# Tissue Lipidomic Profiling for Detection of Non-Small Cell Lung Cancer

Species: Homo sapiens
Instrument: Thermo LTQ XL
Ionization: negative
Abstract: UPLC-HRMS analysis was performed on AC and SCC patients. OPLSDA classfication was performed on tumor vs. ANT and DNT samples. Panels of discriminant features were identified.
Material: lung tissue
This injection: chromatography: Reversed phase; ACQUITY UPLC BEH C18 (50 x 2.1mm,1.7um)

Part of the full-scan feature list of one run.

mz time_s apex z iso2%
310.1139 31 8.4e5 - -
152.8822 31 8.0e5 - -
230.0637 31 8.0e5 - -
276.8320 31 7.9e5 - -
230.8989 31 7.4e5 - -
197.9387 31 7.2e5 - -
218.8731 31 7.1e5 - -
131.0446 31 6.6e5 - -
240.9279 31 6.2e5 - -
325.0315 31 6.1e5 - -
108.9004 31 6.0e5 - -
280.8261 31 6.0e5 - -
282.7774 31 5.8e5 - -
187.0408 33 9.1e7 1 1
186.0444 33 2.2e7 - -
201.0370 33 1.2e7 1 -
157.0104 33 9.7e6 1 -
146.9816 33 6.3e6 - -
277.0729 33 3.1e6 1 -
201.0565 33 2.6e6 - -
191.9937 33 2.2e6 - -
138.0179 33 2.0e6 - -
236.0202 33 2.0e6 1 12
505.1847 33 1.5e6 - -
111.0184 33 1.4e6 - -
323.0160 33 1.2e6 - -
115.0190 33 1.2e6 - -
183.0035 33 1.1e6 - -
189.0564 33 1.1e6 - -
118.0494 33 1.1e6 - -
292.9863 33 1.0e6 - -
254.9048 33 8.9e5 - -
137.0229 33 8.8e5 - -
282.9573 33 7.5e5 - -
154.0132 33 7.2e5 - -
162.9556 33 7.1e5 - -
322.8924 33 7.0e5 - -
216.0481 33 6.6e5 - -
272.9986 33 6.6e5 - -
332.9213 33 6.4e5 - -
